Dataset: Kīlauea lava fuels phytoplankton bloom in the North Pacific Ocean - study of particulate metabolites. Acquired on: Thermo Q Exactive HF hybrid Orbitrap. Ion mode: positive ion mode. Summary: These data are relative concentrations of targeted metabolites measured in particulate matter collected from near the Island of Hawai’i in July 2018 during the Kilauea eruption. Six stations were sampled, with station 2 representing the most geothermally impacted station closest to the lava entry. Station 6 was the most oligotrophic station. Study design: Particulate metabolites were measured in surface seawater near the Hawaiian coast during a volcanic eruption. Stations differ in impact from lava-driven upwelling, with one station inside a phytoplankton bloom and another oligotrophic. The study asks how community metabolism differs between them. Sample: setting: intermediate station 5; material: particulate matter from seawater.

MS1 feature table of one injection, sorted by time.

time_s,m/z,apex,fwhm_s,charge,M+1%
31,164.067,3.1e5,1,-,-
32,172.977,8.9e5,2,-,-
32,114.972,8.7e5,3,-,-
32,122.019,5.8e5,1,-,-
32,152.995,5.5e5,4,-,-
32,133.927,5.4e5,2,-,-
32,111.092,4.9e5,2,-,-
32,151.937,4.1e5,2,-,-
32,189.959,3.4e5,3,-,-
32,213.983,3.3e5,4,1,19
32,141.051,2.9e5,1,-,-
32,170.961,2.5e5,3,-,-
32,167.999,2.5e5,4,-,-
32,136.062,2.4e5,2,-,-
32,467.802,2.3e5,1,-,-
32,109.076,2.3e5,3,-,-
32,112.087,1.8e5,2,-,-
32,107.951,1.5e5,2,-,-
32,166.943,1.5e5,3,-,-
32,508.828,1.3e5,1,-,-
32,293.999,1.2e5,3,-,-
32,236.939,1.1e5,2,-,-
32,495.797,1.1e5,1,-,-
32,97.076,9.8e4,2,-,-
32,151.098,8.8e4,2,-,-
32,153.114,8.5e4,2,-,-
32,132.975,7.2e4,3,-,-
32,481.818,7.0e4,2,-,-
32,104.009,6.9e4,3,-,-
32,113.108,6.7e4,2,-,-
32,293.855,6.6e4,2,-,-
32,127.967,6.5e4,3,-,-
32,490.818,6.3e4,2,-,-
32,163.940,6.2e4,2,-,-
32,207.925,5.9e4,3,-,-
32,135.992,5.7e4,3,-,-
32,190.967,5.4e4,3,-,-
32,177.956,5.2e4,2,-,-
32,299.889,5.1e4,1,-,-
32,284.854,4.9e4,3,-,-
32,249.939,4.7e4,3,-,-
32,173.985,4.2e4,2,-,-
32,168.940,4.2e4,3,-,-
32,165.983,5.0e5,4,-,-
32,146.961,3.1e5,3,-,-
32,115.958,1.7e5,3,-,-
32,195.121,1.1e5,3,-,-
32,108.518,8.2e4,2,-,-
32,125.961,7.1e4,3,-,-
32,182.136,6.9e4,3,-,-
32,98.985,6.3e4,3,-,-
32,164.030,5.7e4,3,-,-
32,222.614,4.5e4,2,-,-
32,167.982,6.3e4,3,-,-
32,166.983,5.9e4,3,-,-
32,209.922,4.3e4,3,-,-
33,150.014,5.0e5,3,-,-
33,227.983,2.5e5,3,-,-
33,178.123,1.3e5,3,-,-
33,133.968,1.0e5,3,-,-
33,104.071,6.3e4,3,-,-
33,217.954,6.3e4,3,-,-
33,160.987,4.8e4,3,-,-
33,156.984,2.7e5,3,-,-
33,204.967,1.3e5,3,-,-
33,198.011,8.0e4,3,-,-
33,139.982,6.4e4,3,-,-
33,112.076,4.9e4,3,-,-
33,107.049,4.1e4,2,-,-
33,194.938,3.9e4,2,-,-
33,177.975,3.5e4,2,-,-
33,191.956,1.0e5,3,-,-
33,237.938,6.8e4,3,-,-
33,151.112,5.6e4,3,-,-
34,101.060,4.2e5,4,-,-
34,102.013,3.4e5,3,-,-
34,130.086,1.8e5,4,-,-
34,177.055,8.7e4,3,-,-
34,111.522,6.4e4,1,-,-
34,273.127,5.2e4,2,-,-
34,155.107,5.1e4,2,-,-
34,199.169,4.7e4,4,-,-
34,326.038,4.2e4,3,-,-
34,125.023,3.9e4,2,-,-
34,124.034,3.7e4,2,-,-
34,130.008,8.5e5,3,-,-
34,115.076,5.5e5,4,-,-
34,148.018,5.0e5,3,-,-
34,96.003,4.2e5,3,1,15
34,129.091,4.0e5,3,-,-
34,231.116,3.9e5,3,1,11
34,108.045,3.8e5,4,-,-
34,97.029,3.5e5,3,-,-
34,97.065,3.3e5,4,-,-
34,176.013,3.1e5,3,-,-
34,113.060,2.7e5,3,-,-
34,215.090,2.6e5,3,-,-
34,111.081,2.2e5,3,-,-
34,199.029,1.9e5,3,-,-
34,171.034,1.8e5,3,-,-
